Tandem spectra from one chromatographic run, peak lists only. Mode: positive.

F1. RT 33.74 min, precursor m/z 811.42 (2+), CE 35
#m/z  int
308.26  27
666.33  130
680.39  542
681.52  25
722.69  84
727.95  39
736.90  1000
737.88  36
788.43  185
793.68  83
801.91  24
995.51  33
1065.48  41
1066.54  53
1164.59  54
1165.49  133
1166.55  45
1222.47  71

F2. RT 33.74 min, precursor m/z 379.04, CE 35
#m/z  int
310.00  308
310.96  1000

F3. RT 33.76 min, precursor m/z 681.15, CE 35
#m/z  int
260.21  29
313.33  22
314.19  161
329.12  1000
334.97  11
353.08  40

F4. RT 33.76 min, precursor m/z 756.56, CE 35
#m/z  int
240.18  92
326.98  150
392.21  162
396.21  199
496.45  1000
500.24  360
502.30  371
573.59  951
579.74  193
594.47  120
599.23  107
600.61  149
601.27  114
652.97  153
692.19  84
710.13  219
738.24  372
741.90  313

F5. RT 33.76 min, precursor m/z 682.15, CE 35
#m/z  int
260.15  38
261.23  24
271.17  10
313.18  13
314.12  196
315.12  149
329.08  958
330.07  1000
336.16  12
353.06  40
354.04  33

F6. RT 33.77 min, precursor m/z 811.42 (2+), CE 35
#m/z  int
666.26  91
666.95  40
679.80  77
680.45  423
722.74  107
727.71  33
728.45  37
736.92  1000
737.90  35
788.28  114
789.10  82
793.68  82
995.43  33
1066.47  75
1164.68  73
1165.57  137
1166.49  56
1222.55  50

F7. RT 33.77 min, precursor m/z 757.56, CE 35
#m/z  int
345.24  122
385.13  128
449.32  109
478.67  319
479.48  281
496.43  840
497.35  495
500.41  1000
501.54  440
511.30  144
518.47  144
527.89  104
554.73  383
574.32  362
581.27  107
681.62  250
712.08  322
713.34  229

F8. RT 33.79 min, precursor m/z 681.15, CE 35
#m/z  int
260.13  31
299.15  11
313.22  18
314.16  167
329.10  1000
334.99  10
353.04  38

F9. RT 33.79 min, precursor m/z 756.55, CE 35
#m/z  int
364.15  258
419.44  366
478.31  597
481.94  35
496.43  822
500.32  1000
502.27  281
600.35  473
601.21  231
615.48  294
652.25  89
694.29  117
697.14  155
737.82  30

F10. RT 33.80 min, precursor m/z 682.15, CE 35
#m/z  int
260.10  36
261.13  36
299.08  11
313.12  12
314.13  185
315.16  147
329.09  982
330.16  1000
353.03  42
354.06  34

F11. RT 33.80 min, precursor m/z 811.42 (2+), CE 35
#m/z  int
666.34  203
680.15  583
680.93  236
722.91  132
736.79  1000
737.57  351
788.26  126
788.87  70
793.59  117
801.89  36
994.32  40
995.44  52
1065.50  66
1066.47  68
1164.54  114
1165.45  188
1166.50  59
1222.53  99

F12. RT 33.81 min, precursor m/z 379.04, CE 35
#m/z  int
310.00  331
310.99  1000

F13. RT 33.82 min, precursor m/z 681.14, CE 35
#m/z  int
260.13  22
313.14  10
314.07  156
329.08  1000
353.08  36

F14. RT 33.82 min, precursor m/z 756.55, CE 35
#m/z  int
287.29  134
290.08  112
478.27  716
494.36  328
496.29  1000
500.44  866
509.60  123
600.44  666
614.65  101
664.14  56
709.52  54
738.56  86

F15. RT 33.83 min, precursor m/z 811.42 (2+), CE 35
#m/z  int
666.29  132
666.92  35
680.24  450
680.95  109
722.97  131
727.98  58
736.90  1000
737.83  36
788.53  230
793.61  89
794.37  33
995.46  41
1065.45  39
1066.46  50
1164.50  74
1165.51  131
1166.53  44
1222.56  72

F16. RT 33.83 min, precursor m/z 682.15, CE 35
#m/z  int
260.05  33
261.14  22
314.07  191
315.08  164
329.13  947
330.12  1000
352.99  44
354.11  41

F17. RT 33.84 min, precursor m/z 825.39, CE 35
#m/z  int
452.88  69
473.44  77
479.16  72
500.37  107
547.30  109
553.22  1000
663.19  187
689.93  105
705.52  67
743.11  70
763.44  68
778.16  78
779.50  241
780.21  72
784.65  131
790.59  85
794.15  238
808.49  95

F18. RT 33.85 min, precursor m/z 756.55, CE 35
#m/z  int
351.10  221
419.33  67
435.48  84
468.79  91
477.50  285
478.33  368
496.33  806
500.34  1000
518.34  176
573.72  259
587.30  97
599.58  155
600.49  176
601.31  165
635.24  136
689.81  351
692.31  217
710.19  208

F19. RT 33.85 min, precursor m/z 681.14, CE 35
#m/z  int
260.21  39
313.26  13
314.14  171
329.07  1000
353.04  44

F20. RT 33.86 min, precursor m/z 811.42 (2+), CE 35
#m/z  int
665.80  43
666.43  137
680.18  482
680.88  143
722.71  115
723.45  62
728.09  84
736.82  1000
737.53  213
788.36  145
788.99  66
793.60  94
995.46  39
1066.49  64
1164.50  77
1165.49  191
1166.52  56
1222.49  93

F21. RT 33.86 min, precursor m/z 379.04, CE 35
#m/z  int
310.00  307
310.98  1000

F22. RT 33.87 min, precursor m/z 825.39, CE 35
#m/z  int
396.21  79
416.58  240
425.18  64
478.20  90
500.29  104
553.40  1000
559.81  130
569.49  58
595.44  55
680.35  79
683.61  121
743.24  99
789.23  85
793.48  65
803.83  84
806.50  60
807.49  73
810.61  146

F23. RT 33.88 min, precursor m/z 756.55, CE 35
#m/z  int
296.06  53
299.53  119
318.12  76
421.56  65
478.32  982
480.48  90
485.30  188
496.21  115
500.30  1000
573.35  281
578.01  119
600.57  167
601.52  286
712.51  66
721.06  100
738.12  170
738.81  66

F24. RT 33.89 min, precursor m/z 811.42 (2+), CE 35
#m/z  int
666.20  135
680.17  533
680.98  112
722.24  55
722.97  147
736.75  1000
737.43  242
788.22  136
788.89  79
793.54  117
794.50  34
995.40  39
1065.39  48
1066.42  64
1164.63  120
1165.54  126
1166.64  49
1222.50  73

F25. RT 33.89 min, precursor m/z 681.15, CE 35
#m/z  int
260.08  41
313.12  18
314.05  164
329.10  1000
353.12  42

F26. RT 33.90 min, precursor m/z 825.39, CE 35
#m/z  int
441.28  37
478.09  28
500.45  18
501.47  27
502.25  31
509.01  63
513.03  122
553.35  1000
608.92  43
625.38  53
645.00  49
737.03  20
766.41  26
779.59  22
781.43  64
797.21  44
807.35  152
809.14  136

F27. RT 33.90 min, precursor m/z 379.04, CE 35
#m/z  int
310.01  300
311.00  1000

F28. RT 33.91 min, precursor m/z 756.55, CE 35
#m/z  int
383.09  20
439.23  73
478.49  312
490.89  82
496.32  1000
500.43  251
501.49  36
518.08  63
559.06  268
572.91  66
573.59  14
593.66  63
601.61  140
603.77  37
640.53  19
644.21  118
737.64  45
739.59  43

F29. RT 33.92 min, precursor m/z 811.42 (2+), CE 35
#m/z  int
666.18  118
666.98  55
680.39  600
722.80  124
723.55  42
727.99  73
736.76  1000
737.45  251
788.46  206
793.55  139
994.62  36
995.49  30
1065.54  41
1066.54  46
1164.75  105
1165.58  120
1166.58  44
1222.48  69

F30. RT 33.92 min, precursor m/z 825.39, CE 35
#m/z  int
453.21  31
456.73  89
478.42  48
533.62  109
548.17  50
553.33  1000
553.95  60
564.77  33
597.19  38
601.15  68
687.48  108
694.40  34
696.05  76
730.47  52
743.25  38
751.63  109
752.98  69
779.61  64

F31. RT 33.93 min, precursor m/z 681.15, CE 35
#m/z  int
260.06  22
314.01  192
329.09  1000
353.05  50
359.19  26

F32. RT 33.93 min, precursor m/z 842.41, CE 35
#m/z  int
471.00  812
525.34  440
597.32  877
613.36  497
615.59  450
652.27  372
661.94  870
686.79  502
730.99  463
748.93  706
761.21  445
767.89  775
780.31  380
795.87  510
802.37  480
807.34  366
822.38  1000
823.90  353

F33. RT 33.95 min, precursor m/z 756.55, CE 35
#m/z  int
261.24  148
320.44  153
395.40  330
469.50  328
478.19  382
496.25  592
500.34  1000
518.73  439
573.62  282
584.54  238
600.51  192
601.39  262
608.92  208
647.29  146
681.59  211
691.24  104
696.12  238
738.45  262

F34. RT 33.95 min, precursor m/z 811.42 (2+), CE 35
#m/z  int
665.80  40
666.48  141
680.30  470
681.04  130
722.71  127
728.11  56
736.32  147
736.97  1000
737.94  51
788.31  135
789.02  66
793.67  81
1065.55  40
1066.50  56
1164.49  88
1165.59  235
1221.57  39
1222.53  75

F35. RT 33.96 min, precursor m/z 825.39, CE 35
#m/z  int
307.39  47
441.24  35
456.23  92
479.25  67
499.86  63
501.02  59
537.31  36
553.42  1000
651.33  107
661.87  57
666.25  53
669.06  51
714.33  72
779.40  92
793.54  114
808.61  73
810.39  74
813.29  82

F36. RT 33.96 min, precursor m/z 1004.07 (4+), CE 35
#m/z  int
482.01  1000

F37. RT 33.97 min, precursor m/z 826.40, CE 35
#m/z  int
265.34  71
553.61  1000
570.18  44
632.44  111
672.54  39
686.73  44
695.73  78
745.03  123
752.18  231
755.37  65
760.16  97
777.55  117
778.44  54
785.23  91
786.68  74
803.90  97
808.91  91
810.95  129

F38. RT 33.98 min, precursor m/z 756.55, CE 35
#m/z  int
375.24  88
478.28  299
491.14  114
496.15  417
500.38  1000
506.55  52
573.76  250
600.73  32
601.53  17
609.46  38
641.91  361
668.20  104
673.90  137
681.65  117
689.38  89
738.18  192

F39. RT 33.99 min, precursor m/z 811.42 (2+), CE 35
#m/z  int
666.17  96
666.79  39
679.83  85
680.47  431
681.44  34
722.77  157
728.05  61
736.33  110
736.99  1000
788.52  215
793.21  45
794.04  51
995.52  35
1066.47  84
1164.50  62
1165.59  171
1166.57  51
1222.56  74

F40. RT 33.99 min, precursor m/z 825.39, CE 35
#m/z  int
297.18  103
407.60  163
421.05  112
469.23  124
487.35  110
500.30  214
501.30  219
507.30  172
553.26  1000
553.96  211
573.14  116
633.24  117
690.34  182
693.58  228
694.39  114
778.30  175
779.44  196
808.11  151

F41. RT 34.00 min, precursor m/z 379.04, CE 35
#m/z  int
310.01  315
310.97  1000

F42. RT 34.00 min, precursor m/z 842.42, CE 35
#m/z  int
377.18  168
480.29  107
575.62  137
585.47  281
609.26  246
614.38  123
616.61  284
632.53  271
680.77  179
686.99  128
695.19  123
700.03  154
730.86  496
788.06  125
796.73  206
821.24  708
822.49  1000
824.22  166

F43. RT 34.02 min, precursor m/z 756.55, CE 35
#m/z  int
313.21  57
413.47  37
478.46  563
479.37  132
496.09  384
500.37  1000
519.34  328
560.36  172
573.36  179
599.34  182
600.36  93
601.54  42
602.44  46
608.98  102
609.58  129
627.41  81
711.35  60
720.72  216

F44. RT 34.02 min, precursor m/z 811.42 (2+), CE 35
#m/z  int
666.15  196
666.93  44
680.20  633
680.96  150
722.99  232
728.63  62
736.71  1000
737.42  410
788.63  197
793.97  87
995.45  47
1065.45  59
1066.46  93
1164.54  100
1165.55  162
1166.51  62
1221.77  64
1222.52  70

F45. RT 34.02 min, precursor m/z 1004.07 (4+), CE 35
#m/z  int
625.54  806
640.03  270
681.46  609
985.63  767
989.91  122
1090.79  1000
1161.38  653

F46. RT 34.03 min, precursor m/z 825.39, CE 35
#m/z  int
273.32  151
337.75  241
499.29  211
501.47  257
553.20  1000
553.87  737
575.18  244
593.55  300
602.79  285
648.81  311
690.43  249
701.48  250
721.18  422
729.93  325
751.82  287
778.40  364
779.57  392
808.55  440

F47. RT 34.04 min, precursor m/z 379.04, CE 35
#m/z  int
309.99  289
310.96  1000

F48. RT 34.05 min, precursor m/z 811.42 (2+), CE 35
#m/z  int
666.20  168
680.24  581
680.98  157
722.83  172
723.44  38
728.17  63
736.74  1000
737.45  298
788.45  247
793.74  122
995.37  33
1065.47  40
1066.42  65
1164.54  103
1165.50  183
1166.61  46
1221.75  55
1222.57  74

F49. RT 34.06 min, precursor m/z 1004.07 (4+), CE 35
#m/z  int
515.00  629
884.46  833
1104.71  1000

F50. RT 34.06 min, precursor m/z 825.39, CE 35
#m/z  int
376.83  203
477.95  146
500.30  328
553.48  1000
568.22  250
605.69  134
649.36  145
665.25  181
694.48  260
695.82  176
707.00  174
719.11  152
751.49  182
766.92  263
779.33  341
780.11  368
800.25  126
808.07  144

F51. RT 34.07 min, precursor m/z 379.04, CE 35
#m/z  int
309.99  317
310.99  1000

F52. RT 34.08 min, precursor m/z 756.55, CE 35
#m/z  int
471.38  48
478.36  643
496.23  1000
500.28  597
506.64  91
519.39  92
573.81  74
594.35  53
597.36  34
599.29  160
600.35  251
601.44  42
614.56  83
693.07  157
712.50  127
738.36  395

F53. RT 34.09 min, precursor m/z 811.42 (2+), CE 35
#m/z  int
666.15  148
666.86  74
680.33  728
722.81  91
723.46  53
728.03  65
736.75  1000
737.48  313
788.45  224
793.41  94
794.05  106
995.46  55
1066.51  69
1164.83  138
1165.65  150
1166.55  46
1221.53  38
1222.46  95

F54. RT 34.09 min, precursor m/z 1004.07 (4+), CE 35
#m/z  int
501.62  774
517.29  331
929.41  1000
1104.95  744

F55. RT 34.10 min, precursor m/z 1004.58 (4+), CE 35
#m/z  int
608.46  257
651.14  290
680.43  280
687.37  349
726.96  308
748.40  743
761.38  453
814.78  1000
824.55  245
842.32  146
849.17  128
857.23  506
986.58  175
1094.20  998
1136.25  332
1142.14  200
1171.06  355
1401.72  414

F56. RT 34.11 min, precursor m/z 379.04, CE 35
#m/z  int
309.98  310
310.97  1000

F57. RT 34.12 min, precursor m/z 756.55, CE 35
#m/z  int
329.05  45
397.15  87
477.37  157
478.29  419
496.23  312
500.29  1000
502.39  40
571.39  89
573.04  67
587.36  34
593.97  99
615.73  124
627.29  157
684.40  36
710.31  320

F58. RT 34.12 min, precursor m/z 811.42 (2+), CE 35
#m/z  int
666.20  151
680.16  508
680.98  120
722.40  34
723.14  131
727.67  43
736.71  1000
737.43  257
788.24  162
788.96  67
793.67  109
1065.42  58
1066.44  59
1164.55  115
1165.53  145
1166.58  37
1221.59  54
1222.52  65

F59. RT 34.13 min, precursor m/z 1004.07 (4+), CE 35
#m/z  int
342.90  115
662.21  404
751.56  970
815.02  463
914.50  521
941.14  252
941.81  1000
958.37  90
961.38  286
971.32  281
1161.27  969

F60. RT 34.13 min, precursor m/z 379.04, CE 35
#m/z  int
310.01  297
311.01  1000

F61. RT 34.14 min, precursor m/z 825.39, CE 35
#m/z  int
253.28  35
478.65  66
500.39  144
501.51  36
513.09  23
553.38  1000
565.28  23
631.76  88
658.47  35
662.83  22
695.89  23
697.37  29
725.58  41
748.98  25
778.57  53
779.62  111
807.20  128
810.60  101

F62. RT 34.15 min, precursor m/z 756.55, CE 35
#m/z  int
275.18  183
317.33  47
365.08  160
477.19  57
478.34  153
496.27  280
500.28  1000
501.55  146
569.45  31
573.52  232
600.60  39
601.64  70
615.69  226
652.13  50
669.26  308
698.97  95
710.10  193
735.45  67

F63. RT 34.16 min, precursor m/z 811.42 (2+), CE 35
#m/z  int
666.22  136
666.88  39
679.89  94
680.55  491
722.77  97
736.37  109
736.98  1000
737.96  59
788.43  201
793.64  100
995.48  39
1065.43  43
1066.38  63
1164.65  79
1165.56  150
1166.54  61
1221.82  45
1222.59  63

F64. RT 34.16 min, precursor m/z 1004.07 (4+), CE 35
#m/z  int
577.21  198
842.68  239
936.46  469
937.30  505
939.05  1000

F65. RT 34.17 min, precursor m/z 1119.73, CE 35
#m/z  int
591.22  783
637.67  228
650.39  238
882.51  512
1013.29  525
1101.43  1000

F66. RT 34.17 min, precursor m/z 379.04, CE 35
#m/z  int
309.96  280
310.94  1000

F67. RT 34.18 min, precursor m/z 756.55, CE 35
#m/z  int
317.43  149
441.10  124
478.45  1000
496.39  596
500.27  454
518.26  66
572.49  42
573.83  76
600.65  553
614.43  253
637.31  197
674.82  629
720.24  206
738.40  303

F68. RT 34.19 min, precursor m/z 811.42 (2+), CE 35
#m/z  int
666.23  176
667.02  33
680.35  552
681.39  43
722.74  131
723.43  56
728.06  82
736.80  1000
737.54  221
788.52  230
793.64  99
994.59  33
1066.43  67
1164.59  92
1165.52  183
1166.57  59
1221.51  36
1222.55  94

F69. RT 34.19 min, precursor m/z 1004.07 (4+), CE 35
#m/z  int
718.90  61
752.67  1000
824.16  341
958.44  359
1049.74  499

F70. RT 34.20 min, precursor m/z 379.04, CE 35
#m/z  int
309.99  317
310.98  1000

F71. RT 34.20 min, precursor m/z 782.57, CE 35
#m/z  int
455.76  290
460.77  245
500.48  326
502.39  606
522.56  1000
601.81  268
624.22  462
641.39  224
651.59  466
657.47  636
701.04  411
708.13  431
719.02  356
736.21  291
737.42  285
764.69  258
770.98  362
775.85  251

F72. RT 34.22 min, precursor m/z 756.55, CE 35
#m/z  int
337.35  178
340.11  78
373.31  319
477.30  408
478.47  306
496.32  933
500.34  1000
505.41  135
518.05  175
573.43  227
599.28  274
600.78  493
601.40  218
625.98  154
710.20  69
723.93  289
738.33  545

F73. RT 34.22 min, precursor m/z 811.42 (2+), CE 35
#m/z  int
666.38  154
680.26  482
681.12  89
722.84  143
723.57  59
736.38  139
737.01  1000
737.93  62
788.46  246
793.63  121
802.10  56
1066.50  94
1164.54  78
1165.56  193
1166.62  65
1221.68  47
1222.51  123
1223.44  46

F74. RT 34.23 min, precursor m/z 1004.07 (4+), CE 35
#m/z  int
478.45  214
500.39  770
583.74  172
680.52  369
958.25  1000
972.71  597

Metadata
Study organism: Spinacia oleracea
Instrument: LTQ-FT (Thermo Fisher Scientific)
Run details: organism: Spinacia oleracea; tissue: leaf; cultivar: Wasesaradaakari
Title: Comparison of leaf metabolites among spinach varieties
